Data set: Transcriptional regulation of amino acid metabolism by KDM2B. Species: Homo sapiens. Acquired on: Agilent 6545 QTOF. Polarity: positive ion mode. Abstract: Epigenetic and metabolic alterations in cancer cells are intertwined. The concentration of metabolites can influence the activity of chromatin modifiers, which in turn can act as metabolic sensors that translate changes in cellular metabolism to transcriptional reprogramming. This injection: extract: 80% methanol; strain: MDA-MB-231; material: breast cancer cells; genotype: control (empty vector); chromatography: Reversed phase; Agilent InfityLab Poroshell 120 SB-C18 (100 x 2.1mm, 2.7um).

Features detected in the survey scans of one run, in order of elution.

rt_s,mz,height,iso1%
239,353.1462,2.5e5,-
239,585.1315,1.8e5,-
240,211.1437,4.5e5,22
240,433.3306,2.0e5,-
240,143.0699,1.9e5,-
240,401.2020,1.8e5,-
240,138.0910,1.7e5,-
240,180.1014,1.5e5,-
241,491.1434,6.0e5,-
241,311.0078,3.1e5,-
241,168.9797,1.9e5,-
242,152.1281,2.4e5,-
243,268.1033,1.9e5,-
243,246.1438,2.8e5,-
245,211.1069,4.1e5,9
246,194.1172,5.2e5,-
246,272.0907,1.5e5,23
247,187.0074,4.0e5,-
247,127.0387,3.5e5,-
247,543.1739,1.9e5,28
247,266.0684,1.8e5,-
248,232.1537,1.0e6,11
248,265.1211,4.0e5,-
248,206.1016,2.8e5,8
248,234.1331,2.6e5,-
248,260.1599,2.1e5,-
248,239.1748,2.0e5,18
248,255.0968,1.7e5,-
248,263.0951,9.2e5,-
248,319.1125,1.8e5,15
249,472.2387,1.7e5,20
250,152.0702,1.6e5,-
250,221.0916,4.3e5,14
250,380.1107,1.6e5,-
251,215.0479,6.1e5,-
252,208.0631,1.0e6,8
252,376.5669,5.4e5,61
252,245.0585,2.6e5,-
252,310.1273,2.4e5,-
252,564.3470,2.4e5,58
252,190.0529,2.2e5,-
252,253.1212,1.7e5,-
254,295.1282,5.5e5,-
254,104.1072,3.0e5,-
255,311.1230,5.4e5,16
255,192.0863,2.1e5,-
256,227.1022,4.1e5,-
257,251.0764,2.5e5,13
258,281.1486,7.1e5,15
258,261.1439,4.3e5,-
258,160.0964,3.1e5,-
258,246.1439,1.4e6,-
258,188.0913,2.9e5,-
258,189.1227,2.7e5,-
259,247.1283,1.1e6,-
259,415.1268,5.4e5,18
259,439.1814,4.4e5,20
263,263.0686,2.5e5,-
263,190.1069,1.8e5,-
264,354.0782,1.7e5,13
265,260.1600,8.3e5,13
265,464.7638,1.7e5,46
265,434.1210,6.1e5,20
265,449.2231,2.9e5,18
265,204.0862,2.9e5,-
266,254.0684,1.7e5,-
268,352.6937,2.2e5,37
268,421.1747,1.8e5,-
268,143.1063,1.5e5,-
270,184.0962,1.0e6,-
270,422.2484,3.3e5,18
270,305.0549,2.8e5,-
270,367.1869,2.4e5,-
270,177.9800,2.0e5,-
271,461.2091,1.3e6,23
271,320.0426,8.7e5,11
271,492.1381,8.0e5,51
271,245.1170,6.9e5,-
271,90.0553,4.3e5,-
271,304.0692,4.2e5,-
271,439.2275,4.1e5,21
271,473.2088,3.6e5,26
271,307.1856,3.4e5,-
271,309.0053,2.9e5,-
271,518.2688,2.9e5,-
271,447.2140,2.8e5,-
271,98.0233,2.6e5,-
271,335.1970,2.5e5,24
271,258.0732,2.2e5,-
271,477.1737,2.1e5,-
271,260.1293,1.9e5,-
271,472.2131,1.7e5,-
271,483.1434,1.6e5,30
271,495.1903,1.5e5,-
272,290.1752,8.8e5,-
272,328.0859,1.8e5,-
273,346.1598,2.6e5,16
273,104.0707,1.9e5,-
275,189.1227,1.0e6,-
275,209.1014,2.3e5,-
275,254.1587,2.2e5,-
275,226.1275,1.5e5,-
277,90.0917,2.2e5,-
277,421.1741,2.0e5,17
278,240.1796,6.0e5,-
278,212.1486,5.4e5,-
278,302.1955,4.2e5,16
279,152.1278,1.2e6,-
280,180.1588,7.6e5,-
280,135.1014,6.4e5,-
280,243.1334,6.1e5,11
280,493.1955,3.2e5,20
280,449.2231,2.5e5,17
282,222.1117,2.5e5,-
283,382.1963,4.2e5,20
284,134.9962,8.2e5,-
284,194.0070,2.7e5,-
285,149.0119,1.3e6,-
285,111.0441,1.6e5,-
286,295.0768,2.8e5,10
286,313.0878,1.5e5,-
290,194.0478,6.2e5,-
290,208.0632,3.8e5,-
290,239.1055,3.3e5,13
290,146.1171,9.7e5,-
290,181.0526,3.4e5,-
290,231.1698,2.7e5,-
291,206.1017,6.7e5,8
292,384.1136,1.9e5,16
293,203.1383,1.5e5,-
294,412.7104,5.0e5,50
295,235.1106,5.3e5,17
296,229.1540,1.9e5,-
297,158.0960,1.7e5,-
297,392.1476,1.7e5,19
298,252.6360,1.6e5,-
300,111.0440,1.7e5,-
300,180.1589,1.4e6,8
300,135.1013,1.3e6,-
300,224.1659,2.8e5,-
301,290.1164,1.0e6,11
301,260.1600,2.9e5,-
301,387.2709,2.8e5,22
301,238.1068,2.8e5,-
301,147.0649,1.9e5,-
303,235.1686,1.7e5,-
303,188.1278,1.6e5,-
303,177.9801,2.2e5,-
305,280.1285,9.5e5,14
305,197.1280,2.3e5,-
306,243.1819,3.1e5,28
306,403.1811,1.6e5,19
306,481.7359,1.5e5,43
307,367.1487,5.7e5,20
307,113.0598,3.6e5,-
308,205.0025,2.0e5,-
308,436.2282,1.5e5,-
309,294.1727,3.5e5,35
310,165.1119,3.2e5,-
311,127.9791,1.5e5,-
312,294.1441,1.3e6,-
312,200.0914,7.2e5,-
312,158.0835,4.7e5,-
312,129.0544,1.6e5,-
313,118.0652,1.1e6,-
313,304.0136,8.3e5,-
313,229.1540,2.6e5,-
313,258.0078,2.2e5,-
313,144.0804,1.2e6,-
313,227.0783,1.1e6,13
313,305.0211,7.8e5,15
313,289.0486,5.6e5,-
313,250.1544,3.9e5,-
313,143.0718,2.8e5,-
313,336.0397,2.7e5,26
313,203.0811,2.4e5,-
313,221.0914,2.0e5,-
313,237.0866,1.9e5,23
313,142.0650,1.7e5,-
313,326.2068,1.6e5,33
313,462.0976,1.5e5,-
313,103.0867,1.5e5,-
314,295.1647,3.6e5,19
314,216.1952,1.6e5,-
315,223.1073,3.7e5,-
315,117.1022,5.2e5,-
315,288.1951,3.2e5,-
316,194.1172,4.7e5,-
316,152.0703,1.5e5,-
317,231.1698,4.6e5,-
318,338.2041,3.2e5,57
318,506.8042,1.8e5,44
319,229.1175,3.3e5,-
319,428.7472,2.3e5,45
320,235.1686,1.6e5,-
320,237.1225,1.2e6,15
321,274.1750,4.0e5,12
321,347.1913,2.5e5,-
322,190.0529,3.1e5,-
323,150.0581,4.0e5,-
324,270.1678,1.9e5,27
325,324.0926,1.1e6,11
325,136.0614,1.0e6,-
325,338.1084,4.7e5,13
325,323.0963,2.8e5,-
325,356.1185,2.0e5,15
325,296.0806,1.1e6,11
326,267.1327,1.4e6,-
326,109.1013,1.7e5,-
327,281.1126,8.8e5,12
327,340.0867,1.6e5,-
327,310.1491,2.8e5,14
328,152.1278,8.4e5,-
328,180.1588,5.9e5,-
328,413.2018,2.8e5,19
328,293.1119,1.9e5,17
329,424.2072,2.0e5,18
329,383.1482,2.0e5,-
330,192.0647,7.3e5,-
331,277.1178,2.6e5,-
332,229.1538,3.7e5,-
332,270.1541,3.0e5,10
334,284.2057,5.8e5,13
335,332.1804,1.9e5,-
338,160.0425,9.4e5,-
338,393.1799,5.2e5,17
338,377.1845,3.9e5,16
338,178.0526,3.7e5,-
339,173.0283,1.4e6,-
340,258.6621,1.3e6,30
342,279.1361,7.4e5,12
342,254.1019,2.3e5,-
342,158.0960,1.8e5,-
343,104.1072,3.0e5,-
345,111.0806,1.5e5,-
347,269.0948,4.7e5,14
347,232.1538,2.4e5,14
348,216.1226,1.9e5,-
350,136.9893,1.4e6,-
350,166.9845,6.9e5,-
350,185.9735,6.5e5,-
350,161.9810,4.2e5,-
350,194.0070,4.1e5,-
350,177.9802,3.1e5,-
350,205.9873,3.0e5,-
350,191.9714,2.6e5,-
350,120.9790,2.4e5,-
350,149.9971,2.2e5,-
350,184.9852,1.9e5,-
350,130.9874,1.8e5,-
350,308.8982,1.8e5,-
350,187.9705,1.8e5,-
350,168.9798,2.3e5,-
351,421.2543,2.1e5,26
352,247.0739,1.4e6,-
352,190.1070,5.6e5,-
352,262.1645,2.6e5,15
352,180.1015,9.1e5,-
352,130.1589,8.2e5,-
353,160.1328,8.2e5,-
354,129.0909,8.5e5,-
354,292.1742,2.9e5,15
354,147.1012,2.4e5,-
354,168.0075,2.0e5,-
355,264.1434,2.4e5,15
355,218.1379,2.3e5,-
355,155.0698,1.6e5,-
355,419.1973,4.7e5,45
356,302.1592,2.3e5,14
356,333.1545,1.5e5,-
357,246.1693,6.2e5,-
357,119.9866,1.7e5,-
358,527.1801,2.3e5,25
360,143.1064,3.0e5,-
360,238.0737,3.0e5,-
360,252.0894,1.9e5,-
360,601.3346,2.9e5,37
362,217.0964,8.6e5,-
362,105.0337,6.7e5,-
362,225.1230,3.2e5,-
362,457.2523,3.0e5,54
362,109.0648,1.6e5,-
362,162.9909,2.8e5,-
363,250.6805,1.6e5,-
364,167.1175,2.4e5,-
365,116.0706,9.8e5,-
365,103.0867,3.7e5,-
365,644.3360,2.9e5,28
365,264.1433,2.6e5,-
366,247.0739,5.9e5,-
367,227.1021,3.1e5,-
367,421.1741,1.6e5,22
367,320.2058,3.0e5,19
369,354.1746,2.6e5,16
369,152.0702,1.6e5,-
370,371.2016,1.6e5,22
371,533.7794,5.5e5,57
371,424.1700,2.6e5,20
372,172.0057,7.6e5,-
372,254.1015,5.4e5,-
373,338.1703,4.0e5,19
375,83.0860,2.0e5,-
375,260.1484,3.0e5,-
375,213.1117,1.6e5,-
377,314.1797,3.0e5,13
377,329.1493,2.9e5,30
377,221.5766,2.1e5,-
377,653.3057,1.1e6,58
377,283.1746,5.7e5,12
378,328.2322,2.4e5,-
378,236.6652,1.7e5,34
379,304.1745,4.2e5,17
379,185.0804,2.0e5,-
379,358.1957,1.8e5,18
380,230.1381,2.0e5,-
380,274.1643,1.9e5,-
380,245.1851,2.4e5,-
382,614.3326,2.4e5,74
382,466.5179,1.7e5,-
382,907.4871,1.7e5,44
382,466.2671,1.6e5,53
383,263.1417,3.5e5,-
383,293.1525,2.4e5,-
384,304.1909,1.4e6,-
384,259.1331,1.1e6,-
384,104.0708,7.9e5,-
384,202.1071,6.5e5,-
384,256.1145,6.3e5,11
384,333.0495,4.0e5,-
384,321.2015,3.5e5,-
384,318.0851,2.3e5,-
384,198.1121,1.8e5,-
384,184.9853,1.5e5,-
384,216.1223,5.3e5,-
384,786.1648,4.2e5,29
384,349.1941,4.2e5,20
384,348.1984,2.2e5,-
384,334.0585,2.1e5,-
384,232.1179,1.5e5,-
385,125.0388,2.1e5,-
385,158.0122,1.6e5,-
386,421.1744,1.6e5,17
387,409.2076,4.9e5,24
389,158.0960,1.7e5,-
391,701.3321,2.9e5,69
392,364.7019,7.5e5,47
392,295.6678,2.4e5,32
394,91.0393,2.7e5,-
396,260.1484,3.1e5,-
396,180.1015,2.1e5,-
397,235.1798,5.2e5,18
397,502.3219,5.9e5,27
397,332.2062,5.2e5,17
397,136.0616,2.5e5,-
399,392.1801,5.1e5,21
399,313.1206,1.6e5,-
401,632.7970,4.9e5,69
401,528.2870,1.8e5,-
401,528.0364,1.6e5,50
401,703.7144,1.5e5,102
402,663.3852,1.9e5,82
403,287.0800,9.0e5,-
403,442.5923,5.5e5,69
403,301.1866,4.3e5,27
403,332.1374,3.9e5,-
404,149.1168,5.0e5,-
404,276.1437,3.2e5,14
404,190.1069,1.0e6,-
404,415.2279,2.4e5,17
404,144.1016,2.3e5,-
405,398.2007,1.8e5,16
407,290.1586,1.2e6,-
407,169.0854,4.7e5,-
407,109.0648,2.1e5,-
407,186.1119,1.6e5,-
407,194.0070,3.5e5,-
409,153.0907,2.9e5,11
409,216.1590,2.6e5,-
409,188.1277,2.7e5,-
409,682.3280,2.1e5,71
410,220.1175,9.7e5,-
410,111.0805,3.5e5,-
411,529.2961,2.1e5,24
412,245.1851,1.5e6,-
412,194.1172,4.4e5,-
412,396.2424,1.9e5,68
412,593.8597,1.8e5,76
412,332.2063,3.7e5,-
413,291.1620,1.7e5,-
414,457.1102,5.8e5,16
414,358.2060,3.5e5,16
414,388.2340,1.5e5,25
414,327.1998,5.3e5,-
414,372.2587,2.6e5,17
416,489.2693,2.8e5,49
417,262.1644,6.1e5,15
417,97.0650,2.9e5,-
417,326.5159,1.8e5,45
417,609.2721,2.4e5,33
417,280.1743,2.1e5,-
